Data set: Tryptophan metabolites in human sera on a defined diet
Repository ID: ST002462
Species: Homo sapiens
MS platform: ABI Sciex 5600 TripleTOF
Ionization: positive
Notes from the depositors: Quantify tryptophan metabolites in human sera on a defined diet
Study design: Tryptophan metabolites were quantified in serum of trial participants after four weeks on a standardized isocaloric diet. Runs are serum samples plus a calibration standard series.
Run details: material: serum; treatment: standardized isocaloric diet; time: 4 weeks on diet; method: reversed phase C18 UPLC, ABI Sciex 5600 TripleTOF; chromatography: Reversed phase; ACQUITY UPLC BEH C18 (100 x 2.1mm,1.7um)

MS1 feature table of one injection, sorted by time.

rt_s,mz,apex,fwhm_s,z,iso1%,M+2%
1065,236.191,1.3e2,108,-,-,-
1065,412.824,1.2e2,14,-,-,-
1065,280.296,9.8e1,12,-,-,-
1065,451.352,9.2e1,16,-,-,-
1065,301.173,9.0e1,16,-,-,-
1065,220.136,7.5e1,30,-,-,-
1065,337.204,7.2e1,21,-,-,-
1065,363.347,7.1e1,18,-,-,-
1065,404.364,6.6e1,16,-,-,-
1065,111.089,5.9e1,51,-,-,-
1065,84.003,5.3e1,16,-,-,-
1065,375.332,5.0e1,16,-,-,-
1065,53.846,5.0e1,14,-,-,-
1067,359.333,1.3e2,9,-,-,-
1067,239.262,6.9e1,16,-,-,-
1067,425.831,6.7e1,21,-,-,-
1070,491.430,3.6e2,16,-,-,-
1070,478.387,3.2e2,57,-,-,-
1070,391.879,2.0e2,25,-,-,-
1070,156.153,9.2e1,18,-,-,-
1070,447.395,8.7e1,18,-,-,-
1070,170.169,8.0e1,16,-,-,-
1072,160.632,4.6e2,18,-,-,-
1072,366.272,1.6e2,23,-,-,-
1072,184.188,1.2e2,16,-,-,-
1072,128.118,5.7e1,14,-,-,-
1072,90.514,4.8e1,32,-,-,-
1072,423.310,4.1e1,21,-,-,-
1074,393.337,2.6e2,11,-,-,-
1074,142.137,2.0e2,14,-,-,-
1074,313.178,1.5e2,67,-,-,-
1074,163.127,6.1e1,30,-,-,-
1076,357.337,1.8e2,23,-,-,-
1076,226.241,1.5e2,18,-,-,-
1076,406.385,1.1e2,34,-,-,-
1081,221.176,3.0e2,14,-,-,-
1081,235.193,2.4e2,14,-,-,-
1081,151.161,1.1e2,23,-,-,-
1081,177.181,9.1e1,18,-,-,-
1081,125.105,9.0e1,55,-,-,-
1081,223.191,6.7e1,14,-,-,-
1083,475.431,2.3e2,16,-,-,-
1083,413.371,1.3e2,23,-,-,-
1086,279.262,3.0e2,51,-,-,-
1086,396.374,9.0e1,37,-,-,-
1086,339.220,8.0e1,16,-,-,-
1086,293.238,7.6e1,37,-,-,-
1086,452.432,6.9e1,28,-,-,-
1086,194.137,5.2e1,18,-,-,-
1086,257.201,5.0e1,16,-,-,-
1088,353.841,4.8e2,39,-,-,-
1088,195.121,1.7e2,34,-,-,-
1088,188.072,1.3e2,32,-,-,-
1088,123.091,1.0e2,14,-,-,-
1088,229.166,7.8e1,18,-,-,-
1088,158.977,7.4e1,25,-,-,-
1088,158.169,4.2e1,16,-,-,-
1090,185.094,9.0e1,18,-,-,-
1090,468.421,8.1e1,18,-,-,-
1090,401.808,6.6e1,23,-,-,-
1090,242.308,5.4e1,55,-,-,-
1090,193.142,5.1e1,32,-,-,-
1093,457.400,2.4e2,23,1,46,-
1093,413.368,1.1e2,16,-,-,-
1093,283.207,9.3e1,11,-,-,-
1093,392.887,8.0e1,18,-,-,-
1093,383.834,7.2e1,14,-,-,-
1095,338.379,2.3e2,71,-,-,-
1095,291.300,2.0e2,7,-,-,-
1095,407.396,1.0e2,25,-,-,-
1095,226.202,9.9e1,44,-,-,-
1095,314.283,8.2e1,11,-,-,-
1095,139.051,7.5e1,16,-,-,-
1095,351.289,6.4e1,14,-,-,-
1095,140.000,4.1e1,18,-,-,-
1097,457.406,2.1e2,18,-,-,-
1097,443.383,1.5e2,41,-,-,-
1097,261.158,1.2e2,41,-,-,-
1097,280.268,9.7e1,21,-,-,-
1097,403.327,7.0e1,16,-,-,-
1099,371.308,4.9e2,21,-,-,-
1099,352.331,1.8e2,25,-,-,-
1099,400.813,1.7e2,25,-,-,-
1099,467.414,1.7e2,21,-,-,-
1099,299.288,9.3e1,25,-,-,-
1099,241.278,5.3e1,41,-,-,-
1099,251.153,4.9e1,37,-,-,-
1102,264.296,5.3e2,18,-,-,-
1102,478.381,4.8e2,25,-,-,-
1102,319.298,3.7e2,14,-,-,-
1102,261.173,3.3e2,25,-,-,-
1102,315.289,2.9e2,16,-,-,-
1102,384.870,2.7e2,25,-,-,-
1102,339.215,2.6e2,16,-,-,-
1102,372.314,2.4e2,14,-,-,-
1102,256.291,2.3e2,16,-,-,-
1102,324.361,2.3e2,18,-,-,-
1102,321.245,2.3e2,11,-,-,-
1102,392.384,2.2e2,23,-,-,-
1102,239.262,2.1e2,16,-,-,-
